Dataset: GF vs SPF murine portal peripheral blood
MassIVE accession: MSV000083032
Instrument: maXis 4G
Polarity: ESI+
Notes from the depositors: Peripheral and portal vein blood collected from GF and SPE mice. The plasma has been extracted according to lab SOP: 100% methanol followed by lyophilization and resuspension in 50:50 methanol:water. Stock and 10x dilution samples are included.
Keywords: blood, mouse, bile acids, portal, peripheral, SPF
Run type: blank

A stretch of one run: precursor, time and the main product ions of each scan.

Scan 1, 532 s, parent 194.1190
m/z (Th);RelativeIntensity
194.1190;100
135.0421;21
135.1154;17
135.0805;13
105.9955;12
188.9971;12
131.9508;10
83.9760;10
179.9790;10
138.9989;10
169.9549;10
182.1057;10
83.9282;9
188.9550;9
136.0860;8
189.1199;8
167.9482;6
175.1191;6
107.0503;6
149.0080;6
152.9023;6
153.0079;6
169.9855;5
170.9477;4
162.9644;3

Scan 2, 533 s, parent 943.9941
m/z (Th);RelativeIntensity
943.9877;100
359.1668;29
185.0494;19
184.0773;18
359.0250;16
500.9766;14
88.0593;14
938.6415;14
654.1888;14
84.0805;12
431.0389;12
528.9725;12
749.5158;12
893.4396;11
506.3403;11
526.2615;11
911.9120;11
195.1041;11
368.1655;11
495.1515;11
650.7861;11
694.9849;11
806.5515;11
339.2187;10
923.2610;10
193.0110;10
337.2109;10
590.7298;10

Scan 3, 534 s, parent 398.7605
m/z (Th);RelativeIntensity
337.2059;100
338.3446;35
163.0143;27
125.0076;25
83.0865;23
356.2081;22
357.0236;22
180.0567;20
367.2287;18
255.1239;18
279.0549;17
299.1620;17
185.0977;16
222.0109;16
157.0302;16
297.1715;16
209.9828;15
352.9182;15
255.0860;15
319.1857;15
338.2175;15
339.3860;15
151.0450;14
339.1884;14
87.0946;13
188.9377;13
324.1593;13
356.0391;13

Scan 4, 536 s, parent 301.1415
m/z (Th);RelativeIntensity
301.1398;100
230.9719;15
93.0721;15
106.0877;14
111.0816;12
179.0414;12
263.2361;12
221.0250;12
131.0017;11
285.9794;11
123.0454;9
259.0180;9
290.9346;9
219.0202;8
243.1384;8
107.0529;7
261.0587;7
166.0931;6

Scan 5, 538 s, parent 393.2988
m/z (Th);RelativeIntensity
393.2963;100
149.0260;25
80.9486;16
119.0878;13
125.9908;13
99.9876;13
177.9564;12
190.9512;12
193.8907;12
253.1138;12
272.9534;12
167.0328;12
259.1711;11
301.0565;10
225.0435;10
227.0338;10
221.0941;9
332.9576;9
313.2086;9
367.0209;9
314.9171;8
338.9738;8
234.9278;8
307.1953;7
214.0163;7
337.2063;6
316.9250;5

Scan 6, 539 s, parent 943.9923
m/z (Th);RelativeIntensity
943.9936;100
698.7903;16
606.5552;15
178.9833;14
341.3080;13
490.8205;13
306.8971;13
807.9092;13
146.9812;12
158.9651;12
402.0543;12
928.7020;12
403.9259;12
713.4596;11
213.0297;11
599.1635;11
502.2791;10
849.5153;10
875.4976;10
676.3994;10
681.7036;10
675.5270;9
680.9982;9
854.4378;9
720.8824;9
748.7064;9
597.1810;9
801.0142;9

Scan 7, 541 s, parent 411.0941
m/z (Th);RelativeIntensity
411.0930;100
337.2054;88
319.1953;27
355.2118;20
358.2360;15
212.9751;11
338.2022;11
339.2231;11
375.0706;11
162.9408;11
279.1246;10
171.1033;10
181.0231;10
363.2015;10
369.1960;9
281.1364;9
346.8076;9
359.2369;9
86.0958;8
124.9945;8
196.1317;8
270.1617;8
351.0343;8
94.0753;8
230.8570;8
343.2006;8
409.2631;8
83.0211;7

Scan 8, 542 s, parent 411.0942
m/z (Th);RelativeIntensity
337.2068;100
411.0916;43
319.1949;40
339.2220;34
341.2346;15
86.0959;15
124.9989;15
347.0502;11
321.9296;11
373.0336;11
180.9545;10
371.8278;9
85.0647;9
82.9474;9
320.1959;9
324.8117;9
207.0358;8
183.0695;8
282.9104;8
162.0208;7
184.1236;7
187.0231;7
351.1844;7
159.0478;7
209.0751;7
310.7585;7
355.2183;7
321.2131;6

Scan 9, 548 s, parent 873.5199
m/z (Th);RelativeIntensity
873.5158;100
184.0730;6
337.2051;6
502.3323;6
869.5587;6
95.0888;5
227.1236;5
421.7996;5
419.1965;4
136.9262;4
870.5688;4
338.2082;4
413.2700;4
335.1409;4
404.1210;4
104.1085;4
578.7646;4
412.8015;4
202.1428;3
260.1716;3
756.5624;3
216.1002;3
309.0049;3
558.2160;3
246.0677;3
806.0768;3
820.8605;3
124.0378;3

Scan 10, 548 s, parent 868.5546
m/z (Th);RelativeIntensity
868.5572;100
603.5292;54
147.0785;43
184.0746;42
801.4340;40
349.3730;35
337.2076;34
866.5501;34
808.5791;32
625.5242;30
266.9944;28
140.0860;27
410.7654;27
233.1882;27
419.1315;27
783.4714;26
823.4930;26
778.0084;25
344.8380;25
572.4150;25
599.4968;25
185.0787;24
181.0791;23
277.2126;23
809.5684;23
356.8878;22
411.8278;22
605.5432;22

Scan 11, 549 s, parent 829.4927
m/z (Th);RelativeIntensity
829.4955;100
184.0744;15
825.5330;5
826.5494;5
316.1511;3
322.6811;3
168.9602;3
408.6943;3
757.3803;3
283.0254;3
420.1951;3
620.3936;3
826.6129;3
595.2861;2
463.1929;2
83.0868;2
203.0319;2
580.8997;2
595.1061;2
181.0816;2
490.9619;2
529.2188;2
623.3078;2
680.7618;2
257.1391;2
393.2274;2
731.3824;2
758.4036;2

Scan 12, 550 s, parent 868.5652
m/z (Th);RelativeIntensity
866.5402;100
184.0736;84
868.5569;78
412.7770;75
808.5805;67
603.5437;58
261.0153;56
698.8326;51
502.3217;50
123.0416;43
81.0337;42
735.3090;42
528.2659;40
557.2449;38
727.3958;38
244.0219;37
439.2012;37
865.0699;37
286.0385;36
385.1779;36
803.1299;36
386.2726;35
867.0069;35
558.2872;34
605.5471;34
674.9520;33
691.4293;33
851.3616;33

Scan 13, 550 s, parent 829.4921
m/z (Th);RelativeIntensity
829.4921;100
184.0737;19
826.5413;5
825.5493;4
86.0968;3
125.0002;3
315.1390;3
419.1807;3
825.5951;3
166.0898;3
790.3784;2
168.1511;2
185.0791;2
491.2386;2
214.1119;2
333.1322;2
783.4586;2
454.0766;2
502.3213;2
576.5319;2
681.9489;2
791.9032;2
554.2797;2
723.3109;2
270.1427;2
214.8853;2
227.0816;2
421.1911;2

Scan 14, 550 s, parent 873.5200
m/z (Th);RelativeIntensity
873.5182;100
502.3304;23
125.0022;14
506.3616;13
184.0727;12
503.3475;11
319.1893;11
817.1471;10
302.1406;10
604.5363;9
320.2014;9
871.5674;8
337.2076;8
86.0892;8
870.5296;8
216.9796;7
181.0316;7
413.9264;7
603.5257;7
625.5220;7
315.0786;7
170.0934;7
870.4748;7
281.0201;6
396.7690;6
517.7763;6
735.6379;6
219.1318;6

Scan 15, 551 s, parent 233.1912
m/z (Th);RelativeIntensity
233.1886;100
194.9408;12
155.9776;11
224.0853;11
187.0208;11
83.0850;10
175.1152;10
178.0141;10
155.1194;10
121.0635;10
211.1983;10
176.9932;9
209.0093;9
231.1011;9
107.0061;8
128.9535;8
201.1323;8
131.9732;8
159.9573;7
83.0228;7
210.9580;5

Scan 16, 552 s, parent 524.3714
m/z (Th);RelativeIntensity
524.3702;100
184.0733;70
104.1105;26
388.9419;12
521.3076;12
368.9143;12
507.3619;11
207.0944;11
468.2152;11
110.1069;10
369.0795;10
125.0086;10
256.8728;10
294.1008;10
415.7688;10
295.1279;9
509.9977;9
230.9789;9
339.2119;8
86.0986;8
331.1348;8
341.2341;8
348.9407;8
364.9330;8
483.0814;8
185.0771;7
337.1088;7
372.9517;7

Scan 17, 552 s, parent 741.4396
m/z (Th);RelativeIntensity
741.4398;100
603.5364;6
184.0752;5
227.0171;4
290.0917;4
228.0983;4
153.1306;4
264.2747;3
406.1460;3
535.2842;3
592.9708;3
506.3628;3
196.9746;3
738.7969;3
403.1984;3
470.7942;3
505.2513;3
111.0417;3
128.0347;3
199.0004;3
414.9860;3
319.2050;3
624.6861;3
204.0963;3
281.1410;3
604.0586;3
701.8115;3
182.9955;2

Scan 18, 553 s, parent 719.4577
m/z (Th);RelativeIntensity
184.0763;100
277.2185;30
177.1097;29
233.1933;26
205.1069;23
175.1051;22
587.0228;20
87.0415;19
99.1209;19
692.4835;18
424.8322;17
148.0900;17
553.5790;16
469.1662;15
612.8113;15
645.6144;15
135.1202;15
147.0792;15
259.2122;15
695.9763;15
121.0685;15
413.7776;15
617.9407;15
716.3950;15
124.9973;14
253.1434;14
265.1799;14
365.2739;14

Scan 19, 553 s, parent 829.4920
m/z (Th);RelativeIntensity
829.4945;100
184.0746;32
826.5377;15
587.0715;12
303.0164;11
573.4783;11
825.0438;10
124.9945;10
271.1761;10
783.5196;10
207.9981;9
248.0275;9
807.9831;9
163.1519;9
276.0365;9
296.9510;9
403.1956;9
551.3664;9
163.0136;9
625.4971;9
576.5116;8
327.0842;8
355.2258;8
530.1971;8
543.9595;8
579.2911;8
78.9774;8
86.0983;8

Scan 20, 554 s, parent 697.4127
m/z (Th);RelativeIntensity
697.4105;100
155.0698;4
694.4601;3
141.0520;3
694.4108;2
463.2124;2
376.1649;2
403.2216;2
595.0178;2
318.9536;2
395.9423;2
321.2291;2
441.9089;2
621.2078;2
693.4622;2
543.2176;1
227.0833;1
337.0966;1
506.3544;1
519.3358;1
99.0449;1
183.0615;1
247.9375;1
362.8489;1
610.3594;1
166.0930;1
229.0230;1
404.1885;1

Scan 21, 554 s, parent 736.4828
m/z (Th);RelativeIntensity
736.4899;100
184.0735;87
734.5687;29
150.0679;22
135.0805;17
734.4743;17
277.2174;16
165.0865;15
121.0650;14
125.0035;14
205.1074;13
419.3127;13
89.0632;13
290.0820;13
170.0916;12
273.0611;11
508.8197;11
122.0663;11
231.9237;11
303.1588;11
638.9949;11
732.5891;11
122.1050;11
198.9704;11
509.2700;11
133.0840;10
244.8301;10
419.2547;10

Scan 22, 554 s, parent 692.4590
m/z (Th);RelativeIntensity
692.4527;100
184.0747;17
205.1081;16
149.0953;14
359.1607;13
585.2853;12
321.2496;9
233.0969;9
648.4557;8
227.0857;8
271.1501;8
249.1398;7
167.0632;7
85.0660;7
112.9922;7
298.1756;7
148.0919;6
135.0033;6
233.2036;6
277.2141;6
487.0898;6
651.4200;6
679.1121;6
118.0794;6
123.0408;6
165.0881;6
359.0282;6
655.3580;6

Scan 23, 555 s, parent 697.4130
m/z (Th);RelativeIntensity
697.4149;100
694.4604;4
375.1756;2
257.1380;2
447.2278;2
287.1425;2
183.0626;2
695.4342;1
629.6923;1
111.0811;1
165.0924;1
466.6937;1
271.1523;1
430.9478;1
457.0178;1
565.3849;1
199.0624;1
139.0764;1
214.0856;1
693.4678;1
325.1641;1
138.0659;1
199.0963;1
395.2040;1
291.0984;1
345.0865;1
264.2690;1
324.1066;1

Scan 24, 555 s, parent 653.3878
m/z (Th);RelativeIntensity
653.3860;100
227.0905;4
184.0750;3
650.4179;3
330.9712;3
315.1735;2
244.1197;2
595.3365;2
81.0715;2
111.0435;2
287.1087;2
300.9724;2
95.0867;2
304.8713;2
420.1912;2
311.2047;2
379.2100;2
246.1057;2
243.0867;2
321.2001;2
133.0867;2
239.0287;2
123.0395;1
249.1339;1
306.2511;1
426.7325;1
487.2544;1
544.1619;1

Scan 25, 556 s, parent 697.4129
m/z (Th);RelativeIntensity
697.4128;100
184.0723;5
415.2921;3
83.0877;2
649.4468;2
405.2283;2
652.4019;2
135.0087;2
339.1776;2
430.8974;2
584.9602;2
618.7593;2
199.0942;2
298.8083;2
357.8889;2
367.2629;2
578.9508;2
206.0461;2
337.2104;2
395.2059;2
479.1918;2
87.1007;2
530.8724;2
685.9175;2
163.0184;2
271.1542;2
355.1335;2
244.7970;2

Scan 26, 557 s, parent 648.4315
m/z (Th);RelativeIntensity
648.4298;100
184.0732;23
604.4202;11
190.8521;9
500.7550;9
121.0651;9
233.1911;8
89.0583;8
158.1082;8
534.2458;8
607.3730;8
264.2514;8
345.1241;8
165.0919;7
126.0046;7
630.6193;7
631.3954;7
147.0829;6
228.1382;6
311.1358;6
342.0128;6
604.8514;6
186.0764;6
257.0550;6
603.4096;6
95.0469;6
542.0787;6
559.3848;6

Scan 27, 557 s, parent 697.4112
m/z (Th);RelativeIntensity
697.4139;100
290.0833;8
518.6987;8
463.2502;5
359.0037;4
140.0697;4
183.0640;4
642.3206;4
296.8750;4
125.0899;4
287.1546;4
295.0121;4
476.7188;4
652.3980;4
195.1396;4
263.2343;4
264.2647;4
519.3622;4
523.3455;4
539.2792;4
662.9612;4
676.2747;4
86.0899;3
319.1733;3
488.9045;3
135.1137;3
530.3475;3
599.5002;3

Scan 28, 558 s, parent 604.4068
m/z (Th);RelativeIntensity
604.4070;100
233.1917;25
147.0778;12
277.2091;12
575.7479;9
285.8419;9
560.3777;8
157.0843;8
175.0947;8
557.3586;8
305.2213;8
559.3952;8
123.0234;8
166.0933;8
307.1920;7
344.8222;7
564.2076;7
401.2336;7
124.9914;7
113.0605;7
165.0919;7
168.0767;7
293.1617;7
279.0658;6
319.1940;6
411.7615;6
211.0982;6
325.1648;6

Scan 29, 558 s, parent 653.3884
m/z (Th);RelativeIntensity
653.3870;100
184.0755;6
650.4337;4
472.3465;3
86.0957;3
562.1400;3
581.6218;3
607.3918;3
267.1215;2
478.0091;2
111.0814;2
156.9911;2
132.9850;2
139.0370;2
394.2685;2
139.0063;2
199.0596;2
221.0065;2
342.1787;2
416.8152;2
651.4005;2
192.1130;2
583.1566;2
567.9476;2
574.6807;2
217.0614;2
462.1550;2
247.9924;2

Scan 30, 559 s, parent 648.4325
m/z (Th);RelativeIntensity
648.4313;100
184.0735;42
559.3889;26
185.0786;24
147.0796;22
451.5171;19
620.6720;18
114.9865;18
167.9363;17
303.1043;17
502.3304;17
170.0544;16
516.3702;15
306.9494;14
315.1443;14
449.9366;14
245.0686;13
405.1576;13
480.3409;13
502.8644;13
570.3335;13
261.1526;12
304.0949;12
233.1923;12
321.2612;12
581.3373;12
208.9194;12
253.1195;12

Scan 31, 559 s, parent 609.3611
m/z (Th);RelativeIntensity
609.3642;100
155.0330;2
137.0516;2
412.7849;2
407.2018;2
212.9511;2
607.2282;1
333.1626;1
452.8650;1
552.9890;1
288.1447;1
570.2761;1
291.2039;1
355.2178;1
501.1453;1
184.0745;1
271.1520;1
99.0449;1
199.0595;1
571.8076;1
425.1001;1
567.1443;1
606.4099;1
280.1335;1
565.0609;1
569.1502;1
330.9972;1
337.2052;1

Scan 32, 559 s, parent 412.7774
m/z (Th);RelativeIntensity
337.2082;100
319.1970;30
412.7793;16
163.0130;15
338.2040;11
320.2010;10
86.1006;10
355.2144;9
83.0890;8
339.2425;8
295.1903;8
356.2240;7
368.1005;6
323.2255;6
113.1389;6
280.1599;6
119.0875;5
258.0405;5
391.8753;5
325.1520;4
80.9509;4
162.9432;4
321.1836;4
211.0590;4
264.9093;4
165.0710;4
313.2091;4
333.1175;4

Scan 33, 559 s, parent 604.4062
m/z (Th);RelativeIntensity
604.4044;100
559.3873;20
277.2164;16
205.1043;13
601.9988;13
177.1217;13
184.0734;12
447.2560;11
233.1919;11
412.7993;10
305.0355;10
153.1274;10
465.3626;9
271.1545;9
415.1481;9
525.3416;9
159.1194;8
354.8575;8
89.0615;8
376.9232;8
506.3579;8
584.4742;8
331.8140;8
288.9732;7
81.0702;7
537.2629;7
602.2833;7
279.9126;7

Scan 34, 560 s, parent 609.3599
m/z (Th);RelativeIntensity
609.3613;100
184.0730;6
337.2073;6
184.0903;5
157.0197;5
104.1081;4
345.1643;4
439.2101;4
454.2340;4
563.9185;4
391.1457;4
434.3154;4
456.2201;3
392.2363;3
442.1758;3
259.0186;3
338.2116;3
339.1627;3
199.0571;3
240.8965;3
357.1226;3
607.4084;3
155.0130;3
246.9983;3
253.1062;3
597.1608;3
251.1238;3
254.0294;3

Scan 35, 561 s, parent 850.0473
m/z (Th);RelativeIntensity
808.0007;100
850.0460;27
184.0750;18
809.0082;11
299.9308;11
319.9312;10
675.9700;9
245.9375;7
80.9482;7
230.9231;6
543.9738;6
227.9262;6
228.9131;5
473.2024;5
292.0985;5
531.0204;5
761.2698;5
758.5116;5
255.1602;4
175.9827;4
430.9168;4
660.7469;4
691.4780;4
810.0147;4
310.7688;4
99.0452;4
174.0001;4
261.9591;4

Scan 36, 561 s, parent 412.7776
m/z (Th);RelativeIntensity
337.2061;100
338.2115;30
339.2223;29
163.0162;23
319.2013;22
124.9994;19
320.1915;18
184.0706;15
224.9512;14
410.7786;10
175.0596;10
182.0254;9
214.9401;9
212.1107;9
391.0883;9
323.2313;9
369.2501;9
166.1643;8
216.9826;8
237.0435;8
317.1816;8
309.2913;8
359.2500;8
209.0727;8
342.2404;8
86.0910;8
352.7740;8
358.2152;8

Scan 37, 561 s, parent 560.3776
m/z (Th);RelativeIntensity
560.3779;100
242.9725;26
293.1303;19
278.2245;17
516.3510;17
330.8492;16
165.0938;15
432.2336;15
85.0990;14
504.3499;14
558.2981;14
291.1814;13
332.1526;13
403.2517;13
168.9881;13
270.9692;13
155.0365;13
544.3524;13
460.3337;12
482.9324;12
121.1034;12
233.1981;12
338.8594;12
503.9430;12
428.2033;11
295.1542;11
533.0099;11
545.2886;11

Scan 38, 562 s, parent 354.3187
m/z (Th);RelativeIntensity
331.3032;100
354.3208;35
313.2928;27
332.3002;26
77.0075;18
239.1152;13
117.0722;13
251.1683;11
147.0927;11
94.0720;10
125.0595;10
196.0976;10
97.0473;9
196.9980;9
118.0713;9
196.1164;9
213.0129;9
75.0235;8
100.0658;8
231.1491;8
86.1067;8
193.0068;8
227.1247;8
265.0064;8
137.0591;7
177.1321;7
317.2099;7
197.0810;6

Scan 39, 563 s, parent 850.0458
m/z (Th);RelativeIntensity
808.0010;100
184.0764;21
850.0452;17
808.9890;15
675.9846;12
225.9319;7
245.9349;7
243.9395;7
173.9923;7
125.0043;7
697.3214;6
676.9767;6
677.0085;6
402.4127;6
563.9685;6
210.9641;6
207.1082;5
841.1099;5
165.9455;5
340.9225;5
181.0985;5
247.9340;5
276.9739;5
293.2234;5
457.2338;5
227.9286;4
261.1125;4
343.2066;4

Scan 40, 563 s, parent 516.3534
m/z (Th);RelativeIntensity
516.3524;100
123.0438;27
514.7949;27
314.1564;17
179.1109;16
133.0868;15
454.0943;15
467.7468;14
127.0404;14
250.8627;14
468.7185;14
514.3312;14
233.1921;14
259.9496;14
337.9800;14
482.0942;14
165.0826;13
263.0043;13
80.9479;13
277.2128;13
425.7773;13
435.7314;13
130.8888;12
348.8140;12
241.1962;12
358.8922;12
473.3518;12
514.2893;12

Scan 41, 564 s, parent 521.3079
m/z (Th);RelativeIntensity
521.3078;100
519.3441;7
124.9986;4
506.3622;4
301.9163;3
139.0083;3
271.1111;3
210.8895;2
184.0702;2
196.8705;2
507.3641;2
501.7181;2
297.9331;2
335.2155;2
461.0168;2
221.1204;2
175.0219;2
200.0527;2
463.2600;2
286.9618;2
337.1899;2
138.9850;2
308.0852;2
258.0519;2
370.9793;2
377.0880;2
133.0235;2
316.1316;2

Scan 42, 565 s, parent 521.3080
m/z (Th);RelativeIntensity
521.3080;100
507.4936;8
104.1077;7
226.9265;7
211.0727;5
211.9695;5
412.7916;4
199.0589;4
451.4876;4
159.1089;4
291.9328;4
304.9948;3
360.7787;3
461.4728;3
517.7104;3
129.0727;3
356.9903;3
498.5011;3
499.1913;3
224.9637;3
439.8990;3
390.9692;3
181.0857;3
184.0676;3
271.9953;3
386.1528;3
423.2697;3
502.6546;3

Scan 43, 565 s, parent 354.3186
m/z (Th);RelativeIntensity
331.3023;100
332.3023;62
313.2932;46
135.0860;34
354.3150;32
77.0077;26
99.0623;25
128.0937;18
121.0683;18
137.0931;17
114.0796;14
212.1342;14
147.0811;13
149.1088;13
165.1001;13
329.2826;13
95.0205;12
97.0482;12
271.9668;12
295.2956;12
123.0386;12
138.0780;12
230.1448;12
349.3156;12
116.0572;12
327.8640;11
171.0997;11
295.0756;11

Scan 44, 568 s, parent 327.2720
m/z (Th);RelativeIntensity
327.2690;100
77.0089;40
95.0206;26
258.8774;20
137.0600;18
310.8899;18
121.0147;17
138.0661;17
285.2762;16
303.2824;14
183.0634;13
84.9571;13
256.1207;13
202.8000;11
325.2324;10
155.0221;10
211.9266;10
268.2372;10
284.9971;10
286.2354;9
82.9461;8
269.1447;8
197.0692;7

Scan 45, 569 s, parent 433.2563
m/z (Th);RelativeIntensity
433.2539;100
339.2167;19
124.9992;15
409.2825;12
337.2120;11
93.0740;10
335.2628;10
231.0877;9
184.9999;9
136.9286;8
281.0669;8
379.0798;8
343.1913;7
177.1017;7
397.0351;7
163.0747;7
139.9884;6
198.9676;6
123.0048;6
413.7816;6
414.7981;6
232.9588;6
319.1851;6
139.0068;6
295.0533;6
235.0073;5
259.1619;5
410.0525;5

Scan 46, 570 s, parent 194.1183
m/z (Th);RelativeIntensity
194.1203;100
135.0438;19
149.9407;11
151.9814;9
105.0709;8
151.9571;8
173.1050;8
107.0497;7
135.0713;6
175.0317;6
107.9650;5

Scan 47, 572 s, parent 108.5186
m/z (Th);RelativeIntensity
87.0051;100
96.0095;32
78.0010;29
86.0084;26
98.0145;17
96.0351;10

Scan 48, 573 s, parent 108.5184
m/z (Th);RelativeIntensity
87.0049;100
96.0118;80
78.0009;23
105.0157;14
104.0197;14
86.0269;13
78.9414;5

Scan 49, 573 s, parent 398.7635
m/z (Th);RelativeIntensity
337.2033;100
295.2058;36
338.2141;30
163.0194;29
227.1333;26
367.1350;25
339.1675;24
376.9841;23
313.2080;22
111.0825;22
340.8680;21
369.8475;21
319.1977;21
382.7974;18
339.2205;16
341.2106;16
379.3262;16
83.0891;16
292.8667;15
391.3410;15
345.1753;14
321.0039;14
321.2083;14
123.0119;14
129.0924;14
229.9263;14
150.9310;13
125.0020;12

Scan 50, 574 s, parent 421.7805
m/z (Th);RelativeIntensity
335.1681;100
337.1676;55
147.0513;47
338.1863;45
294.1708;43
185.0098;42
113.0992;39
236.9280;39
341.2306;37
163.0838;35
161.0969;33
307.2428;33
95.0843;32
269.0723;32
375.2152;32
419.3127;32
364.9799;31
291.1195;30
192.0535;30
221.0866;30
350.1345;30
281.1737;29
313.1632;29
131.0000;28
181.0351;27
219.1026;27
330.9735;27
339.2165;27

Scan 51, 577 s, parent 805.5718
m/z (Th);RelativeIntensity
184.0739;100
146.9813;13
125.0009;11
86.0980;8
185.0791;7
625.5159;7
626.5164;6
749.5200;6
603.5254;5
801.6806;4
355.0375;4
507.7238;3
802.0530;3
536.8923;2
621.4778;2
118.9203;2
274.9814;2
569.3147;2
145.1041;2
165.1736;2
229.1326;2
307.2649;2
433.1492;2
185.0423;2
248.0366;2
359.1851;2
469.2936;2
502.3346;2
